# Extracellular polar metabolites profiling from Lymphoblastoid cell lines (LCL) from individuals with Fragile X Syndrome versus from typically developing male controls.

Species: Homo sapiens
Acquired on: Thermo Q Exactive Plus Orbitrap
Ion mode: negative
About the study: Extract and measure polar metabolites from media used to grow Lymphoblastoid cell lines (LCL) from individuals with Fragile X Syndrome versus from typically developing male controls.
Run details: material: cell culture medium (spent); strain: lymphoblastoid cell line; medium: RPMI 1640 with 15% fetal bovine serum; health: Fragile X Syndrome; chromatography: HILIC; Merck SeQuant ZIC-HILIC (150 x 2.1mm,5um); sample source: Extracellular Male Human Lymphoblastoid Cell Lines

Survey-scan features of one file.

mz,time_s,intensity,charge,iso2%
217.084,257,5.1e4,-,-
119.048,257,5.0e4,-,-
158.126,257,4.9e4,-,-
82.960,257,4.3e4,-,-
170.071,257,4.2e4,-,-
277.018,257,1.8e5,-,-
434.019,257,4.6e4,-,-
137.054,258,4.7e4,-,-
395.066,258,4.3e4,-,-
216.853,260,4.6e4,-,-
89.013,261,1.2e5,-,-
256.094,261,5.6e4,-,-
96.044,261,4.5e4,-,-
158.081,263,6.4e4,-,-
83.032,263,5.3e4,-,-
124.059,263,5.0e4,-,-
121.003,263,4.7e4,-,-
463.086,263,7.5e4,1,-
240.085,264,6.4e4,-,-
164.065,264,5.1e4,-,-
117.020,265,1.5e5,-,-
180.041,265,5.0e4,-,-
118.926,265,5.0e4,-,-
92.994,265,4.3e4,-,-
319.030,267,8.6e4,-,-
116.034,267,7.8e4,-,-
100.998,267,7.4e4,-,-
73.016,267,5.5e4,-,-
136.998,268,1.0e5,-,-
255.114,268,6.9e4,-,-
282.103,268,4.1e4,-,-
144.019,270,7.4e4,-,-
89.013,271,2.0e5,-,-
217.108,271,1.6e5,-,-
570.213,271,1.1e5,-,-
106.048,271,9.2e4,-,-
92.928,271,7.1e4,-,-
106.036,271,7.0e4,-,-
119.043,271,6.8e4,-,-
321.092,271,6.7e4,-,-
351.076,271,6.1e4,-,-
220.083,271,5.9e4,-,-
215.068,271,5.7e4,-,-
307.136,271,5.4e4,-,-
227.119,271,4.9e4,-,-
149.071,271,4.8e4,-,-
151.070,271,4.6e4,-,-
400.054,271,4.5e4,-,-
227.093,271,4.2e4,-,-
137.054,271,4.2e4,-,-
437.214,271,1.2e5,-,-
352.106,271,7.4e4,-,-
422.003,271,7.3e4,1,-
677.294,271,5.7e4,-,-
88.039,273,2.6e5,-,-
117.020,273,1.8e5,-,-
146.081,273,1.3e5,-,-
725.195,273,1.1e5,-,-
329.094,273,9.5e4,-,-
162.055,273,9.4e4,-,-
344.025,273,8.6e4,-,-
449.033,273,7.6e4,-,-
195.067,273,6.9e4,-,-
149.082,273,5.5e4,-,-
153.066,273,5.5e4,-,-
472.983,273,4.6e4,-,-
322.077,273,1.6e5,1,-
408.106,273,9.7e4,1,-
533.054,273,4.4e4,-,-
281.099,274,3.6e5,1,-
452.030,274,3.1e5,-,-
137.071,274,2.6e5,-,-
243.081,274,2.4e5,-,-
704.216,274,1.9e5,1,-
215.049,274,1.2e5,-,-
192.048,274,8.2e4,-,-
207.088,274,5.7e4,-,-
129.018,274,4.9e4,-,-
265.075,275,1.6e5,-,-
435.064,275,1.4e5,-,-
197.076,275,6.7e4,-,-
76.778,275,6.1e4,-,-
122.024,275,5.4e4,-,-
453.024,277,9.1e4,-,-
407.037,277,8.3e4,-,-
437.060,277,6.2e4,1,-
112.014,277,4.2e4,-,-
307.098,277,1.4e5,-,-
475.983,277,6.3e4,-,-
342.598,278,1.2e5,-,-
244.084,278,8.8e4,-,-
215.068,278,6.8e4,-,-
94.037,278,6.8e4,-,-
230.132,278,6.0e4,-,-
135.038,278,5.4e4,-,-
288.109,278,5.3e4,-,-
199.081,278,4.4e4,-,-
373.084,279,2.5e5,-,-
687.202,279,9.1e4,1,-
84.950,280,1.8e5,-,-
